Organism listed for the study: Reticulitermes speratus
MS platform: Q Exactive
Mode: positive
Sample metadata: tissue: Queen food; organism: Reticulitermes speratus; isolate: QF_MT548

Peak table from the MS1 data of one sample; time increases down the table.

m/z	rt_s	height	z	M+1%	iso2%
304.2248	3366	9.3e4	-	-	-
305.2688	3367	3.8e4	-	-	-
305.2158	3369	3.7e4	-	-	-
304.3124	3371	3.5e4	-	-	-
290.2306	3372	2.6e4	-	-	-
265.2161	3372	2.5e4	-	-	-
538.1436	3372	2.3e4	-	-	-
304.3072	3377	9.4e4	-	-	-
305.2359	3377	4.2e4	-	-	-
287.2766	3377	3.0e4	-	-	-
342.2637	3380	2.4e4	-	-	-
387.1363	3381	2.4e4	-	-	-
304.3029	3387	8.4e4	1	14	-
304.2147	3387	7.6e4	-	-	-
304.1990	3387	5.5e4	-	-	-
452.3221	3392	3.2e4	-	-	-
374.3266	3392	2.7e4	-	-	-
465.1442	3392	2.5e4	-	-	-
304.3082	3396	6.1e4	-	-	-
304.2924	3397	5.3e4	-	-	-
239.1278	3397	2.7e4	-	-	-
253.1798	3398	8.0e4	-	-	-
225.1485	3398	3.2e4	-	-	-
327.0777	3400	9.1e4	-	-	-
260.1493	3400	4.8e4	-	-	-
746.5627	3400	2.8e4	-	-	-
424.0248	3400	2.3e4	-	-	-
244.1908	3403	4.5e4	-	-	-
270.2140	3403	2.3e4	-	-	-
384.3471	3407	2.7e4	-	-	-
304.2939	3408	5.4e4	-	-	-
280.1754	3408	2.5e4	-	-	-
304.1870	3412	5.1e4	-	-	-
626.7760	3412	2.6e4	-	-	-
421.0249	3412	2.3e4	-	-	-
263.0505	3414	4.6e4	-	-	-
514.8453	3414	4.0e4	-	-	-
686.8344	3414	3.3e4	-	-	-
287.0891	3414	2.3e4	-	-	-
340.0631	3416	4.0e4	-	-	-
287.2083	3418	5.0e4	-	-	-
590.9275	3418	2.8e4	-	-	-
389.0953	3418	2.3e4	-	-	-
270.1703	3418	2.3e4	-	-	-
304.2037	3419	3.8e4	-	-	-
263.0535	3419	3.0e4	-	-	-
334.2220	3419	2.4e4	-	-	-
304.3223	3421	2.3e4	-	-	-
438.0771	3422	3.0e4	-	-	-
241.1798	3424	3.1e4	-	-	-
304.1981	3426	6.3e4	-	-	-
615.9118	3426	4.6e4	-	-	-
567.9109	3426	3.0e4	-	-	-
527.8593	3427	7.8e4	-	-	-
570.9081	3427	5.0e4	-	-	-
424.0249	3427	2.8e4	-	-	-
594.8113	3427	2.6e4	-	-	-
538.7488	3427	2.3e4	-	-	-
304.2629	3429	1.4e5	-	-	-
304.2988	3429	8.1e4	-	-	-
272.1859	3429	2.6e4	-	-	-
287.2677	3429	2.6e4	-	-	-
304.3135	3435	4.9e4	-	-	-
252.1231	3435	2.6e4	-	-	-
266.1232	3435	2.5e4	-	-	-
248.1130	3438	2.3e4	-	-	-
304.2822	3441	3.7e4	-	-	-
461.9811	3441	3.5e4	-	-	-
257.2109	3441	2.5e4	-	-	-
535.7518	3441	2.5e4	-	-	-
408.0512	3441	2.4e4	-	-	-
301.2015	3443	2.8e4	-	-	-
528.9050	3446	4.9e4	-	-	-
484.8980	3446	4.1e4	-	-	-
271.1541	3446	2.7e4	-	-	-
554.8696	3448	7.6e4	-	-	-
354.1150	3448	5.0e4	-	-	-
482.8978	3448	2.8e4	-	-	-
531.8536	3450	6.1e4	-	-	-
281.0999	3450	4.5e4	-	-	-
532.8987	3450	4.4e4	-	-	-
377.8457	3450	3.9e4	-	-	-
284.2950	3450	3.0e4	-	-	-
456.2201	3450	2.6e4	-	-	-
530.9027	3452	1.1e5	-	-	-
309.8573	3452	9.2e4	-	-	-
311.9298	3452	6.8e4	-	-	-
553.8587	3452	6.2e4	-	-	-
228.1959	3452	5.4e4	-	-	-
487.8719	3452	5.2e4	-	-	-
590.9274	3452	3.7e4	-	-	-
453.7842	3452	3.4e4	-	-	-
526.8753	3452	3.1e4	-	-	-
252.1017	3452	2.9e4	-	-	-
554.7735	3452	2.7e4	-	-	-
508.8016	3452	2.5e4	-	-	-
690.8286	3452	2.5e4	-	-	-
537.7469	3454	1.2e5	-	-	-
468.8455	3454	1.2e5	1	12	-
327.9041	3454	9.4e4	-	-	-
304.1929	3454	9.0e4	-	-	-
593.8104	3454	8.8e4	-	-	-
304.2982	3454	7.7e4	-	-	-
581.8302	3454	7.3e4	-	-	-
527.8593	3454	7.2e4	-	-	-
511.8477	3454	6.3e4	-	-	-
467.8489	3454	5.8e4	-	-	-
595.8093	3454	5.2e4	-	-	-
363.9675	3454	4.6e4	-	-	-
494.7495	3454	4.6e4	-	-	-
251.0370	3454	4.0e4	-	-	-
466.8506	3454	3.9e4	-	-	-
527.9064	3454	3.4e4	-	-	-
630.7709	3454	3.0e4	-	-	-
531.8719	3454	2.5e4	-	-	-
528.8751	3454	2.5e4	-	-	-
295.9566	3454	2.5e4	-	-	-
410.8107	3454	2.4e4	-	-	-
447.9290	3454	2.3e4	-	-	-
626.7765	3454	2.3e4	-	-	-
220.0393	3455	1.2e5	-	-	-
256.0869	3455	5.7e4	-	-	-
378.0196	3455	5.7e4	-	-	-
270.0681	3455	4.4e4	-	-	-
446.0069	3455	3.7e4	-	-	-
698.2558	3455	3.2e4	-	-	-
362.9910	3455	3.2e4	-	-	-
235.0991	3455	2.9e4	-	-	-
243.0427	3455	2.8e4	-	-	-
406.9727	3455	2.7e4	-	-	-
410.7873	3455	2.4e4	-	-	-
421.0248	3455	2.3e4	-	-	-
378.9778	3457	1.0e5	-	-	-
393.0655	3457	7.0e4	1	19	-
372.1259	3457	5.8e4	-	-	-
341.9562	3457	3.6e4	-	-	-
537.8075	3457	3.4e4	-	-	-
377.0186	3457	3.0e4	-	-	-
509.8734	3457	2.9e4	-	-	-
541.9471	3457	2.8e4	-	-	-
478.1782	3457	2.5e4	-	-	-
299.9105	3457	2.4e4	-	-	-
470.8455	3459	1.3e5	1	21	39
615.9114	3459	6.9e4	-	-	-
550.8753	3459	6.7e4	-	-	-
551.7983	3459	5.2e4	-	-	-
427.8146	3459	4.9e4	-	-	-
511.8719	3459	4.8e4	-	-	-
451.8147	3459	4.8e4	-	-	-
634.9604	3459	4.6e4	-	-	-
420.9890	3459	4.3e4	-	-	-
567.9113	3459	4.1e4	-	-	-
535.8252	3459	3.7e4	-	-	-
577.8360	3459	3.7e4	-	-	-
509.8484	3459	3.7e4	-	-	-
422.1031	3459	3.6e4	-	-	-
260.0344	3459	3.4e4	-	-	-
631.9629	3459	3.4e4	-	-	-
278.1017	3459	2.8e4	-	-	-
273.1221	3459	2.4e4	-	-	-
551.8594	3459	2.4e4	-	-	-
242.0348	3459	2.3e4	-	-	-
238.0497	3462	2.6e4	-	-	-
686.8338	3467	3.5e4	-	-	-
521.7725	3469	3.0e4	-	-	-
311.8559	3469	2.8e4	-	-	-
260.0558	3469	2.7e4	-	-	-
377.0187	3469	2.3e4	-	-	-
287.1860	3473	3.1e4	-	-	-
702.5365	3473	2.6e4	-	-	-
244.0194	3473	2.5e4	-	-	-
246.1337	3474	5.3e4	-	-	-
360.9909	3474	2.8e4	-	-	-
304.3037	3480	9.8e4	-	-	-
287.2724	3480	2.9e4	-	-	-
295.1522	3481	4.7e4	-	-	-
908.2587	3481	2.9e4	1	55	-
272.0650	3481	2.3e4	-	-	-
304.2965	3485	5.5e4	-	-	-
393.8194	3485	2.6e4	-	-	-
621.7085	3485	2.5e4	-	-	-
304.1879	3486	9.1e4	-	-	-
304.1975	3490	8.0e4	-	-	-
287.2430	3490	2.4e4	-	-	-
304.2926	3493	4.9e4	-	-	-
263.0535	3493	3.2e4	-	-	-
236.9017	3493	3.0e4	-	-	-
287.2082	3494	4.1e4	-	-	-
304.1931	3501	1.1e5	1	16	-
394.3528	3501	3.4e4	-	-	-
304.2870	3505	2.7e4	-	-	-
287.1686	3506	2.6e4	-	-	-
325.9821	3507	2.4e4	-	-	-
276.1808	3509	2.8e4	-	-	-
304.2043	3513	3.0e4	-	-	-
569.9062	3517	1.3e5	1	26	-
304.3091	3517	7.7e4	-	-	-
577.8353	3519	2.5e4	-	-	-
305.2359	3521	3.2e4	-	-	-
291.8631	3521	3.1e4	-	-	-
253.2161	3521	2.4e4	-	-	-
304.1993	3523	7.1e4	-	-	-
528.8746	3523	2.4e4	-	-	-
526.8752	3524	2.5e4	-	-	-
266.2326	3524	2.3e4	-	-	-
287.2004	3526	3.0e4	-	-	-
304.2984	3529	8.6e4	-	-	-
304.3129	3529	5.4e4	-	-	-
511.8722	3529	3.1e4	-	-	-
273.1851	3530	6.3e4	-	-	-
304.2819	3532	3.8e4	-	-	-
306.1901	3534	2.5e4	-	-	-
258.8996	3535	4.8e4	-	-	-
438.3788	3535	4.4e4	-	-	-
274.8731	3537	9.5e4	-	-	-
430.2436	3537	5.8e4	-	-	-
248.1494	3537	4.6e4	-	-	-
746.5626	3537	3.2e4	-	-	-
384.3471	3537	3.2e4	-	-	-
350.3267	3537	2.9e4	-	-	-
389.0955	3537	2.4e4	-	-	-
285.1542	3538	1.2e5	-	-	-
555.8539	3538	1.1e5	1	43	-
615.9116	3538	3.1e4	-	-	-
304.3216	3538	2.5e4	-	-	-
442.7964	3538	2.5e4	-	-	-
311.2936	3538	2.3e4	-	-	-
422.2901	3540	3.7e4	-	-	-
304.3079	3542	9.2e4	-	-	-
344.2273	3542	3.2e4	-	-	-
304.1880	3545	7.2e4	-	-	-
287.1667	3545	2.5e4	-	-	-
304.3030	3547	7.5e4	-	-	-
304.1789	3547	6.1e4	-	-	-
304.3140	3547	5.5e4	-	-	-
426.8226	3547	2.4e4	-	-	-
698.2557	3547	2.3e4	-	-	-
304.2248	3549	5.9e4	-	-	-
304.2147	3550	7.7e4	-	-	-
304.2936	3552	4.1e4	-	-	-
304.2871	3552	3.8e4	-	-	-
305.2359	3552	3.0e4	-	-	-
554.8690	3552	2.5e4	-	-	-
342.8610	3554	2.6e4	-	-	-
243.1228	3557	2.9e4	-	-	-
293.8840	3559	7.4e4	-	-	-
332.2793	3560	3.9e4	-	-	-
346.0319	3562	3.4e4	-	-	-
275.8897	3562	2.6e4	-	-	-
287.2082	3563	3.7e4	-	-	-
264.8443	3563	3.3e4	-	-	-
358.8349	3563	2.3e4	-	-	-
331.0019	3565	1.4e5	1	10	-
304.2033	3565	6.1e4	-	-	-
304.2820	3565	3.4e4	-	-	-
243.1955	3565	2.8e4	-	-	-
304.2978	3566	6.1e4	-	-	-
232.1696	3566	2.6e4	-	-	-
304.1937	3568	7.6e4	-	-	-
290.8473	3568	4.4e4	-	-	-
304.2872	3568	2.3e4	-	-	-
448.1856	3576	2.4e4	-	-	-
389.1127	3579	2.6e4	-	-	-
371.1742	3582	3.9e4	-	-	-
